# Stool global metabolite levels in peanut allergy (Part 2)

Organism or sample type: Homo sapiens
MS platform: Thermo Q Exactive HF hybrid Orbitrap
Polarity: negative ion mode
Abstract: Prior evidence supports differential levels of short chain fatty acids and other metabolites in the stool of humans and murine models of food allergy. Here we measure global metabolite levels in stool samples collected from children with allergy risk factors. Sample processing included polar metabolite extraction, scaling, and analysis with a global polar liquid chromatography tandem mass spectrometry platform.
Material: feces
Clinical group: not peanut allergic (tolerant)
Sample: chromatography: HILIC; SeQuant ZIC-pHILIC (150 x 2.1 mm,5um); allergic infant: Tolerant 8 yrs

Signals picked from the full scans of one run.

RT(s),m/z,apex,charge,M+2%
624,132.8673,3.3e4,-,-
625,270.0984,8.0e4,1,-
626,123.9013,1.0e5,-,-
626,146.0452,8.4e4,-,-
626,289.1228,5.0e4,-,-
626,359.1711,3.9e4,-,-
627,205.0826,1.3e5,-,-
627,281.0878,9.3e4,-,-
627,117.0185,3.9e4,-,-
629,162.0767,5.5e4,-,-
629,408.0972,5.2e4,-,-
629,209.0451,5.0e4,-,-
629,91.0389,4.2e4,-,-
629,149.0603,3.9e4,-,-
629,316.0886,3.5e4,-,-
630,196.0247,9.5e4,1,-
630,301.1403,7.4e4,-,-
630,285.1090,7.4e4,-,-
630,175.0244,7.0e4,-,-
630,318.1309,4.9e4,-,-
630,308.0987,4.4e4,-,-
630,186.0515,3.8e4,-,-
630,122.9669,3.4e4,-,-
630,248.1139,3.4e4,-,-
631,115.0028,2.1e5,-,-
631,340.1513,1.6e5,1,-
631,181.0713,4.2e4,-,-
631,190.0352,3.4e4,-,-
633,102.0551,8.8e4,-,-
633,153.0188,7.5e4,-,-
634,79.0283,3.9e4,-,-
634,91.0388,3.9e4,-,-
634,103.9980,3.9e4,-,-
636,117.0186,4.5e4,-,-
637,239.0768,9.6e4,-,-
637,258.1458,8.7e4,1,-
637,224.0562,8.1e4,-,-
637,233.1029,6.3e4,-,-
638,386.0941,1.1e5,-,-
638,203.1034,9.4e4,-,-
638,237.0437,7.9e4,-,-
638,131.0342,5.7e4,-,-
638,234.0440,4.0e4,-,-
638,257.1141,3.8e4,-,-
638,343.1509,3.6e4,-,-
639,101.0234,7.2e4,-,-
639,220.0282,4.2e4,-,-
639,226.0717,3.9e4,-,-
639,299.0884,3.6e4,-,-
642,91.0388,5.0e4,-,-
642,90.0266,3.7e4,-,-
642,122.9668,3.6e4,-,-
643,94.0288,5.7e4,-,-
643,194.0817,4.2e4,-,-
643,103.9981,4.0e4,-,-
643,226.0832,3.8e4,-,-
643,93.0003,3.3e4,-,-
644,222.0981,2.1e5,-,-
644,237.0614,1.4e5,1,11
644,213.0765,1.4e5,-,-
644,493.2820,7.8e4,-,-
644,230.0126,6.3e4,-,-
644,301.1042,4.5e4,-,-
644,358.0555,4.0e4,-,-
644,117.0184,3.7e4,-,-
644,456.2501,3.6e4,-,-
646,272.0776,1.3e5,1,-
646,160.0610,6.6e4,-,-
646,135.0445,3.7e4,-,-
647,178.0716,1.3e5,-,-
647,220.0823,6.6e4,-,-
648,275.1249,1.1e5,-,-
650,284.1251,1.1e5,1,-
650,74.9927,1.0e5,-,-
650,92.0208,3.9e4,-,-
651,284.1056,2.2e5,-,-
651,250.0930,7.1e4,-,-
651,128.0709,6.3e4,-,-
651,123.9013,4.9e4,-,-
651,155.0093,3.9e4,-,-
651,351.0851,3.7e4,-,-
651,242.1145,3.5e4,-,-
652,144.0659,1.1e5,-,-
652,142.0522,8.5e4,-,-
652,164.0473,5.7e4,-,-
652,113.0235,5.5e4,-,-
652,114.0552,3.9e4,-,-
652,222.0406,3.9e4,-,-
652,190.0352,3.7e4,-,-
652,89.0082,3.5e4,-,-
652,128.0346,3.5e4,-,-
653,200.0561,2.0e5,1,-
653,262.0390,6.4e4,-,-
653,209.0662,6.4e4,-,-
653,343.0603,5.3e4,-,-
653,199.0607,4.6e4,-,-
653,149.0602,3.9e4,-,-
654,231.0179,9.1e4,-,-
654,201.0071,7.2e4,-,-
654,278.0881,6.1e4,-,-
654,91.0389,5.0e4,-,-
654,160.0610,4.5e4,-,-
654,117.0184,4.1e4,-,-
654,98.0237,3.3e4,-,-
656,195.0506,7.2e4,-,-
656,231.0871,4.6e4,-,-
656,153.0187,4.1e4,-,-
656,331.1091,3.5e4,-,-
657,115.0392,4.9e4,-,-
657,135.0444,4.1e4,-,-
657,103.9981,3.9e4,-,-
658,143.0344,1.2e5,-,-
658,187.0354,5.4e4,-,-
660,101.0234,8.2e4,-,-
661,128.0709,6.2e4,-,-
661,176.0436,3.3e4,-,-
663,95.9751,6.2e4,-,-
663,96.9764,4.9e4,-,-
663,122.9668,3.8e4,-,-
664,215.0228,7.8e4,-,-
664,213.0401,4.7e4,-,-
664,187.0244,4.7e4,-,-
664,117.0184,4.3e4,-,-
664,190.0504,3.9e4,-,-
664,164.9811,3.8e4,-,-
666,261.0616,1.1e5,-,-
667,207.0328,1.8e5,1,-
667,229.0827,1.2e5,1,-
667,74.9926,9.2e4,-,-
667,228.0346,3.6e4,-,-
667,185.0452,3.3e4,-,-
668,103.9976,5.2e4,-,-
668,171.1386,4.4e4,-,-
670,248.0772,1.4e5,1,-
670,305.1354,1.0e5,1,-
670,101.0234,8.1e4,-,-
670,113.0234,5.1e4,-,-
671,171.0294,1.2e5,-,-
671,332.0834,4.7e4,-,-
671,114.0551,4.5e4,-,-
671,164.9797,3.5e4,-,-
672,269.1144,1.0e5,-,-
672,71.0127,4.3e4,-,-
673,91.0388,4.6e4,-,-
673,135.0444,4.6e4,-,-
673,122.9668,4.2e4,-,-
675,189.0763,1.8e5,-,-
675,92.0464,9.3e4,-,-
675,242.0514,8.6e4,-,-
675,87.0077,7.6e4,-,-
675,227.1145,6.8e4,-,-
675,146.0766,5.9e4,-,-
675,233.0122,5.9e4,-,-
675,221.0775,3.8e4,-,-
675,98.0237,3.6e4,-,-
676,147.0485,1.7e5,1,-
676,168.0272,1.5e5,-,-
676,177.0222,7.4e4,-,-
676,212.0561,6.8e4,-,-
676,237.1242,5.7e4,-,-
676,188.0920,5.0e4,-,-
676,264.1088,4.7e4,-,-
676,115.0391,4.6e4,-,-
676,167.0343,4.6e4,-,-
676,415.1721,4.2e4,-,-
676,323.0617,3.7e4,-,-
676,269.0672,3.6e4,-,-
676,211.0244,3.4e4,-,-
677,257.1254,1.3e5,-,-
677,215.1146,9.3e4,-,-
677,101.0235,8.5e4,-,-
677,470.1514,3.5e4,-,-
677,193.0347,3.3e4,-,-
679,230.0666,2.2e5,1,-
679,170.0452,6.5e4,-,-
679,128.0709,6.2e4,-,-
679,92.0464,4.5e4,-,-
679,159.0291,3.7e4,-,-
680,190.0174,9.7e4,-,-
680,102.0550,8.1e4,-,-
680,85.0284,6.9e4,-,-
680,259.0649,6.7e4,-,-
680,242.0780,6.6e4,-,-
680,215.0669,6.4e4,-,-
680,115.0391,6.2e4,-,-
680,206.0665,4.7e4,-,-
680,119.0342,4.6e4,-,-
680,343.1506,4.2e4,-,-
680,248.0231,3.9e4,-,-
680,211.0357,3.3e4,-,-
681,233.1027,1.3e5,-,-
681,103.9980,6.0e4,-,-
681,293.0814,5.4e4,-,-
681,325.0775,5.2e4,-,-
681,111.0191,3.9e4,-,-
681,221.0667,3.7e4,-,-
681,246.0618,3.5e4,-,-
683,188.0086,2.0e5,1,-
683,188.1020,1.9e5,1,-
683,241.0350,1.8e5,1,-
